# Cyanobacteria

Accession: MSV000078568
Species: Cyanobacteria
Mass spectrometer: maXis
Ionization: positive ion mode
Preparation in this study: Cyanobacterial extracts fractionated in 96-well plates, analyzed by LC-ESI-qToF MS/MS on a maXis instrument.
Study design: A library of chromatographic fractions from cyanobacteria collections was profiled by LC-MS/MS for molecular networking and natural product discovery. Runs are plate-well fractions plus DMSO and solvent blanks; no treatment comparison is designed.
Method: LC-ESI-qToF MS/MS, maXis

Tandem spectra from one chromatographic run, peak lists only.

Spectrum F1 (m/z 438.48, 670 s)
strong (>30%): 438.50
medium (5-30%): 438.23
weak (<5%): 206.18 206.20 254.89 270.31 357.32 406.20 420.41 435.37

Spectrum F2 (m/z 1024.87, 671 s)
strong (>30%): 494.56 495.57
medium (5-30%): 226.95 311.93 362.92 496.57 498.89 519.38 780.88 891.82

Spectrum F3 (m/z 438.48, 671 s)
strong (>30%): 438.50
medium (5-30%): 438.24
weak (<5%): 306.91 327.22 371.16 372.16 378.87 389.28 406.22 436.43

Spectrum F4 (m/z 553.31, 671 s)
strong (>30%): 497.28 498.28 508.54 551.35
medium (5-30%): 226.95 442.22 499.28 509.54 550.62 551.63

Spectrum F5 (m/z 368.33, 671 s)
strong (>30%): 282.31 368.35
medium (5-30%): 184.89 282.40 283.31 283.34 308.33 326.34 327.34 368.42

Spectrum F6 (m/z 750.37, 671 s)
strong (>30%): 709.38 710.38 711.38
medium (5-30%): 158.97 226.95 693.35 695.34 712.38 713.38 746.85

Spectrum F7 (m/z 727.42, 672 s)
strong (>30%): 727.46
medium (5-30%): 147.08 226.95 252.88 388.85 472.90 592.81 685.42 686.42 725.45

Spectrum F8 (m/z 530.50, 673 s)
strong (>30%): 226.95 530.52
medium (5-30%): 158.96 226.90 354.10 455.30 495.36 499.91 528.55 530.32

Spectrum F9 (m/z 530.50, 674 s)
strong (>30%): 226.95 530.53
medium (5-30%): 158.96 159.99 317.25 354.19 463.19 463.39 528.55 530.80

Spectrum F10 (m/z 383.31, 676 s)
strong (>30%): 383.33
medium (5-30%): 97.06 109.07 110.07 184.17 347.37 378.58 381.35 383.25 383.44

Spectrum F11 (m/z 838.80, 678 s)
strong (>30%): 226.95 362.93
medium (5-30%): 125.94 158.97 430.91 566.89 605.90 634.88 640.45 702.86

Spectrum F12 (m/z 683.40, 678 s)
strong (>30%): 683.44
medium (5-30%): 226.95 245.12 341.04 447.92 501.78 504.85 615.34 650.42 683.07

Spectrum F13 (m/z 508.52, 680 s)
strong (>30%): 508.54
medium (5-30%): 226.95 256.26 256.30 284.29 381.20 438.24 506.34 506.55 508.33

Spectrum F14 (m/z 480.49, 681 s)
strong (>30%): 480.51 480.54
medium (5-30%): 186.13 229.24 229.27 256.26 284.29 441.29 442.30 477.18

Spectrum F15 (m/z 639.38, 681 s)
strong (>30%): 639.40
medium (5-30%): 158.96 226.95 287.15 303.14 325.20 362.93 422.16 511.61 620.68

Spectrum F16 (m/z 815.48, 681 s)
strong (>30%): 226.95 815.51
medium (5-30%): 158.96 262.88 320.86 413.27 447.91 497.23 498.89 813.65

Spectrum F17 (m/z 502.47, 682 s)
strong (>30%): 226.95 502.49
medium (5-30%): 184.89 227.96 335.16 450.45 477.27 499.27 500.29 500.52

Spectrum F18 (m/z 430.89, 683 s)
strong (>30%): 226.95
medium (5-30%): 133.09 158.96 227.95 228.13 233.16 428.26 428.75 429.32 429.38

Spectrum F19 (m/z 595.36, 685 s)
strong (>30%): 525.29 595.38
medium (5-30%): 158.96 226.95 362.93 456.85 494.55 552.37 593.38 595.31

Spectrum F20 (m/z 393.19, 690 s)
strong (>30%): 393.21
medium (5-30%): 134.09 158.97 226.95 267.12 353.83 362.69 391.23 391.32 393.29

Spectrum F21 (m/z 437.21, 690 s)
strong (>30%): 437.24
medium (5-30%): 229.23 237.34 257.92 321.88 371.17 434.28 435.25 435.38 437.30

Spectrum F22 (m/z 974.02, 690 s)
strong (>30%): 226.95 494.56 495.57
medium (5-30%): 294.94 362.92 430.92 566.88 702.87 770.85 838.83

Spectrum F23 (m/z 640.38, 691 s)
strong (>30%): 569.32 640.41
medium (5-30%): 129.98 158.96 255.26 272.20 491.20 521.59 638.52 638.76

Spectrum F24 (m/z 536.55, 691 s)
strong (>30%): 536.58
medium (5-30%): 158.97 256.26 265.97 266.96 282.32 283.32 284.30 533.33 534.55

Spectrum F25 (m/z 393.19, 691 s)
strong (>30%): 393.21
medium (5-30%): 56.33 105.95 130.12 158.96 214.58 226.95 322.15 391.19 393.29

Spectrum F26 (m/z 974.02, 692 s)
strong (>30%): 226.95 494.57 495.57
medium (5-30%): 294.94 362.93 430.91 496.58 702.87 770.84 838.85

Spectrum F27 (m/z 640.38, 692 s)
strong (>30%): 136.12 158.96 179.04 184.89 236.91 283.27 507.14 569.30 640.41
medium (5-30%): 347.17

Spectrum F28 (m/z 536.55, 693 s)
strong (>30%): 536.58
medium (5-30%): 226.95 256.26 265.96 284.30 533.33
weak (<5%): 441.29 492.55 534.56 536.32

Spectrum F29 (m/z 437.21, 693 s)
strong (>30%): 437.24
medium (5-30%): 226.95 252.88 265.96 288.41 320.86 415.82 434.30 435.22 437.17

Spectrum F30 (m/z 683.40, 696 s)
strong (>30%): 683.43
medium (5-30%): 169.09 171.06 188.10 226.95 292.71 301.22 437.19 613.34 681.48

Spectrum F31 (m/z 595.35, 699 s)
strong (>30%): 595.38
medium (5-30%): 158.97 226.95 252.87 321.87 362.93 430.91 525.29 526.29 593.43

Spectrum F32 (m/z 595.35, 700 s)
strong (>30%): 595.38
medium (5-30%): 158.96 226.95 282.32 320.87 362.92 389.86 456.84 525.28 593.64

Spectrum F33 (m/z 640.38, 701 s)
strong (>30%): 108.08 158.96 181.73 226.95 265.96 310.30 569.31 637.17 637.38 640.40

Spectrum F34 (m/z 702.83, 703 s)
strong (>30%): 158.96 226.95 362.92 430.91 498.90 566.89
medium (5-30%): 227.95 294.94 431.91 639.40

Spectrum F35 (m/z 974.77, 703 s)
strong (>30%): 226.95 362.92 702.86
medium (5-30%): 227.96 430.91 494.57 495.58 634.88 770.85 906.81

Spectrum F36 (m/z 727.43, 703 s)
strong (>30%): 685.43 686.43 727.46
medium (5-30%): 184.89 226.95 362.92 430.91 687.56 725.44 727.69

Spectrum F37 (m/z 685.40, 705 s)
strong (>30%): 683.43 685.44
medium (5-30%): 226.95 265.96 301.20 362.93 683.56 685.55
weak (<5%): 133.07 447.91

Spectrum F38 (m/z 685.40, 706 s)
strong (>30%): 685.44
medium (5-30%): 683.43
weak (<5%): 158.97 218.92 226.96 362.93 430.91 664.44 685.34 685.74

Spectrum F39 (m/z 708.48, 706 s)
strong (>30%): 495.26 496.27 551.33 663.46 664.46 708.51
medium (5-30%): 439.20 440.20 552.33 607.39

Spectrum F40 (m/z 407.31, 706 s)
strong (>30%): 407.33
medium (5-30%): 135.01 150.65 251.89 268.96 337.14 349.19 390.59 405.18 407.19

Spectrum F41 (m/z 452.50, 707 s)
strong (>30%): 452.52
medium (5-30%): 245.11 248.06 408.33 409.34 432.82 452.20 452.23 452.31 452.57

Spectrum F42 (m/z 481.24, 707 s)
strong (>30%): 481.26
medium (5-30%): 148.93 226.95 228.24 325.16 348.99 441.29 442.30 446.22 479.47

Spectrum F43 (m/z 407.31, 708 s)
strong (>30%): 407.33
medium (5-30%): 123.12 130.85 149.03 269.96 348.23 365.17 405.17 407.18 407.68

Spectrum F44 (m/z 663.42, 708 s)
strong (>30%): 383.14 439.20 495.26 496.26 663.45
medium (5-30%): 226.95 362.93 430.91 607.40 608.39

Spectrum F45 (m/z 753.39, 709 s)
strong (>30%): 685.43 686.44
medium (5-30%): 94.06 226.95 687.44 751.48 753.42
weak (<5%): 494.76 711.38 751.53

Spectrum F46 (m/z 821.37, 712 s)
strong (>30%): 685.43 686.44
medium (5-30%): 158.97 160.11 162.12 163.12 226.95 663.48 687.44 821.39

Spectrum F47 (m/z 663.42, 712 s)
strong (>30%): 495.26 663.45
medium (5-30%): 383.14 439.20 496.27 551.33 552.33 607.39 608.39
weak (<5%): 440.20

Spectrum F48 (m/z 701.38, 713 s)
strong (>30%): 158.96 226.95 430.91 701.41
medium (5-30%): 362.93 431.91 566.89 698.51 698.98 699.40

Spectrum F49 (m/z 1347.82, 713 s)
strong (>30%): 685.43 686.44
medium (5-30%): 226.95 687.44 1347.88 1347.90
weak (<5%): 268.98 498.89 683.54 685.67

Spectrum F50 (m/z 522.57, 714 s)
strong (>30%): 522.60
medium (5-30%): 520.54 520.57
weak (<5%): 184.89 185.88 226.95 270.32 310.89 493.55 519.55

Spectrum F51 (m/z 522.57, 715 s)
strong (>30%): 522.60
weak (<5%): 78.39 184.89 270.28 270.32 284.29 355.24 448.51 479.21 520.57

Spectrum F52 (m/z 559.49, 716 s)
strong (>30%): 559.52
medium (5-30%): 200.08 341.88 516.52 556.58 557.46 557.52 559.32 559.39 559.63

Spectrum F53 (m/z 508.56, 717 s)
strong (>30%): 508.57
medium (5-30%): 140.04 238.80 268.30 301.18 438.24 438.93 441.29 505.52 508.33

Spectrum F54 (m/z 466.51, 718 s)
strong (>30%): 463.27 466.53
medium (5-30%): 98.10 129.99 226.95 265.96 266.01 463.78 464.27 464.80

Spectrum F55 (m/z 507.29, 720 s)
strong (>30%): 507.32
medium (5-30%): 66.70 189.15 226.96 437.24 439.15 504.52 505.34 505.51 507.22

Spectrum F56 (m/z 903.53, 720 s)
strong (>30%): 226.95
medium (5-30%): 294.95 362.93 430.91 566.88 623.29 634.87 702.86 901.59 903.56

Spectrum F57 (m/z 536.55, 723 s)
strong (>30%): 536.58
medium (5-30%): 226.95 265.96 270.32 284.29 296.32 362.93 493.56 494.53 534.36

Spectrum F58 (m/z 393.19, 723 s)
strong (>30%): 393.21
medium (5-30%): 173.08 178.99 226.95 252.05 256.95 324.11 338.14 362.19 391.21

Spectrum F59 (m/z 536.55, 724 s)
strong (>30%): 536.58
medium (5-30%): 226.95 265.96 282.28 284.29 408.78 494.53 533.55 534.31 534.55

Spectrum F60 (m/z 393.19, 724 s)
strong (>30%): 393.21
medium (5-30%): 226.95 243.84 312.17 335.22 368.84 379.33 391.19 391.29 393.30

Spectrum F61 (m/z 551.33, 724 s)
strong (>30%): 551.35
medium (5-30%): 226.25 270.32 282.31 284.29 405.73 481.26 508.54 527.35 551.63

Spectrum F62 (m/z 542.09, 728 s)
strong (>30%): 270.98 542.12
medium (5-30%): 196.06 538.59 539.32 539.40 539.84 540.34 541.86 542.41

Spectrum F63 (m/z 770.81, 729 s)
strong (>30%): 158.96 226.95 362.93 430.92 566.89 634.87
medium (5-30%): 177.09 498.90 499.91 702.87

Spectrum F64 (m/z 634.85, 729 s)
strong (>30%): 158.96 226.95 362.93 430.91
medium (5-30%): 265.96 363.94 431.92 498.91 632.46 634.88

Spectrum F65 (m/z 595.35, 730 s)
strong (>30%): 595.38
medium (5-30%): 158.96 215.09 226.95 362.93 492.55 525.30 592.64 593.37 593.49

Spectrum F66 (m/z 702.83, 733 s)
strong (>30%): 226.95 362.93 430.91
medium (5-30%): 158.96 227.95 363.93 401.94 469.94 498.90 566.89

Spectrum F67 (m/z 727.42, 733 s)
strong (>30%): 685.43 686.44 727.46
medium (5-30%): 78.27 226.95 491.80 505.00 687.43 725.57 727.73

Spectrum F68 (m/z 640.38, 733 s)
strong (>30%): 640.41
medium (5-30%): 201.97 226.25 282.31 365.00 385.09 466.54 507.12 638.68 640.63

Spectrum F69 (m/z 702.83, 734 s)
strong (>30%): 226.95 430.91 566.89
medium (5-30%): 158.96 294.94 362.93 431.92 498.90 702.85
weak (<5%): 634.88

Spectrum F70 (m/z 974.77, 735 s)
strong (>30%): 226.95 430.91 838.83
medium (5-30%): 94.30 158.96 294.94 362.92 498.90 702.88 839.83

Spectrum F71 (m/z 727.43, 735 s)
strong (>30%): 685.43 686.43 727.45
medium (5-30%): 158.96 226.95 362.93 454.92 543.09 687.43 725.75

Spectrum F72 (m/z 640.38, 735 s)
strong (>30%): 226.95 640.41
medium (5-30%): 165.02 177.14 238.94 299.15 364.94 570.32 606.39 638.46

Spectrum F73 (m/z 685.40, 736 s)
strong (>30%): 683.43 685.44
medium (5-30%): 216.93 226.96 265.96 362.93 478.53 498.89 683.03 683.66

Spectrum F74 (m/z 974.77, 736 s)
strong (>30%): 226.95 362.92 702.87
medium (5-30%): 158.96 265.96 294.94 430.91 634.87 838.84 974.65

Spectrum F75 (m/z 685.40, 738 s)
strong (>30%): 683.44 685.43
medium (5-30%): 158.96 226.95 265.96 401.94 430.95 466.56 547.76 614.36

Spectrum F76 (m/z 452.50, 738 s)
strong (>30%): 452.52
medium (5-30%): 184.89 215.25 216.84 218.13 336.84 362.92 362.95 414.28 452.32

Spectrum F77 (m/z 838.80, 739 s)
strong (>30%): 158.96 226.95 430.91 566.89
medium (5-30%): 227.95 265.96 362.93 634.88 702.87 770.87

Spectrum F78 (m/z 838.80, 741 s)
strong (>30%): 226.95 566.89
medium (5-30%): 158.96 294.94 362.93 430.91 634.87 702.86 771.48 838.82

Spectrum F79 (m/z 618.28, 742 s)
strong (>30%): 315.06 317.06 333.07 521.22 522.23 523.23 577.29 578.29 579.28
medium (5-30%): 335.07

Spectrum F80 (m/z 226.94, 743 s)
strong (>30%): 158.96
medium (5-30%): 162.99 172.99 182.96 186.10 195.13 224.11 225.14 227.09 227.15

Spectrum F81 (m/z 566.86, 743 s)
strong (>30%): 158.96 226.95 294.94 362.93 430.91
medium (5-30%): 227.95 564.57 564.60 565.34 566.62

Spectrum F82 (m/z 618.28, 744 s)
strong (>30%): 315.06 317.05 333.07 521.22 523.23 577.28 578.29 579.28
medium (5-30%): 316.05 522.23

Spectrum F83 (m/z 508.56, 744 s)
strong (>30%): 508.33 508.58
medium (5-30%): 129.99 284.32 292.26 379.94 393.89 437.23 505.31 508.30

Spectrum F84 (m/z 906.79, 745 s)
strong (>30%): 226.95 634.88 702.85
medium (5-30%): 362.93 430.91 498.90 566.89 770.86 872.59 904.58

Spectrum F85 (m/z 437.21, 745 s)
strong (>30%): 437.24
medium (5-30%): 227.20 265.96 270.30 279.11 301.17 320.87 374.28 390.06 434.29

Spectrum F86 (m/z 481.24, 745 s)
strong (>30%): 481.26
medium (5-30%): 226.94 441.29 481.55
weak (<5%): 276.94 412.34 436.49 479.26 481.41 481.51

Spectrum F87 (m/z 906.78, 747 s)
strong (>30%): 226.95 634.88
medium (5-30%): 294.94 362.93 430.92 498.91 566.89 702.87 770.87 903.56

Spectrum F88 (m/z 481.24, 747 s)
strong (>30%): 481.26
medium (5-30%): 147.14 226.96 254.28 330.33 414.12 441.29 478.29 478.57 481.35
